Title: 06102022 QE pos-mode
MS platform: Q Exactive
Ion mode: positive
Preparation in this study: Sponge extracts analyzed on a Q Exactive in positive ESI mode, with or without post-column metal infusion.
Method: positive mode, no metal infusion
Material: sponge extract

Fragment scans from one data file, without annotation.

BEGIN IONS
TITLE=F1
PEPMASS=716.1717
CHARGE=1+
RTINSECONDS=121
166.0501 12
178.0504 6
233.0554 6
261.0500 10
308.0544 8
312.0497 9
314.0669 10
316.0814 22
326.0659 14
341.0768 10
342.0616 8
352.0445 12
369.0710 16
536.1308 7
546.1132 9
564.1247 100
688.1703 5
716.1727 42
END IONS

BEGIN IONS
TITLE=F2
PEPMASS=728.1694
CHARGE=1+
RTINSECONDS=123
97.0370 3
178.0498 4
200.0317 8
274.7557 3
317.7965 3
317.8386 5
317.8773 3
340.0796 23
383.0824 3
393.0702 4
421.0655 5
440.2680 3
588.1210 18
718.5550 4
726.4988 3
728.1708 100
END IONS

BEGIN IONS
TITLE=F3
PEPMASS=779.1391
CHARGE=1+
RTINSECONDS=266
178.0501 100
179.0538 3
239.0001 4
318.0974 9
373.1031 14
444.0380 19
472.0328 6
584.0858 2
612.0810 2
639.0914 8
779.1406 2
END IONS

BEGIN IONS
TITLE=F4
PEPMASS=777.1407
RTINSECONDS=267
178.0500 100
237.0022 4
318.0973 10
373.1029 15
442.0396 21
470.0346 6
582.0868 2
610.0822 2
637.0931 9
777.1401 2
END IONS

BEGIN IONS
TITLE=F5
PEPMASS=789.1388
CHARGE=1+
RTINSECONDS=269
138.0552 9
166.0501 39
178.0500 12
184.0741 3
207.9757 4
328.0830 8
330.0974 100
442.0424 8
789.1368 3
END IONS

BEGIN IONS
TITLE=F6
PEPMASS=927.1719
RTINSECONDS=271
178.0501 100
206.0447 5
223.0709 4
237.0021 10
263.0670 8
295.0610 4
328.0816 21
329.0890 6
424.0276 4
440.0238 4
442.0399 57
468.1289 62
470.0342 9
523.1379 4
592.0728 9
637.0928 9
787.1221 13
927.1799 8
END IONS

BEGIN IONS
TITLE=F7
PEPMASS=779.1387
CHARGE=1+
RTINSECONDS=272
178.0502 100
179.0536 3
239.0003 4
318.0976 10
373.1033 14
444.0380 20
472.0334 6
584.0858 3
612.0806 3
639.0919 9
779.1388 3
END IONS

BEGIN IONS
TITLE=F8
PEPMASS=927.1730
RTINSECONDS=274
178.0501 100
206.0452 6
223.0724 4
237.0022 10
263.0660 7
295.0596 5
317.9127 5
328.0809 18
440.0234 4
442.0396 68
468.1289 66
468.1905 6
470.0359 8
592.0724 9
637.0914 8
732.1252 5
787.1262 11
927.1675 4
END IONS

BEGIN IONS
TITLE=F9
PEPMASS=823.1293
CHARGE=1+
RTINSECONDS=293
168.0660 2
178.0500 8
190.0502 3
194.0453 7
204.0293 9
222.0398 100
223.0433 3
239.0007 10
316.0818 16
344.0761 3
362.0866 23
417.0934 6
444.0380 4
582.0697 17
610.0642 4
777.1260 8
END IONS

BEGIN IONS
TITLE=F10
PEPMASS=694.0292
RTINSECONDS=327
85.0397 3
138.0553 20
158.0840 8
166.0500 100
169.0523 4
207.9756 11
233.9909 4
237.0022 33
246.9867 15
247.9705 8
264.9968 3
274.9804 3
292.0079 37
360.0248 4
438.9429 2
500.9910 5
511.9612 4
528.9848 2
END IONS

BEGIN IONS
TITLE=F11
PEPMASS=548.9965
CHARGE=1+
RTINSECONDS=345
131.0734 13
158.0840 79
169.0526 20
207.9759 59
209.9737 57
209.9918 16
211.9898 16
221.9916 30
223.9896 31
237.0025 96
239.0002 100
247.9706 26
249.9686 28
267.9791 10
295.0112 12
297.0053 13
323.0038 58
325.0009 59
END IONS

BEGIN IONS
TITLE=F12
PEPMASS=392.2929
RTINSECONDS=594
81.0187 28
94.0265 14
108.0419 5
122.0575 4
136.0734 6
149.0235 29
150.0268 15
150.0888 8
164.1048 8
178.1202 4
206.1512 4
236.1619 10
250.1779 4
264.1935 4
276.1935 100
290.2081 4
304.2243 4
374.3031 16
END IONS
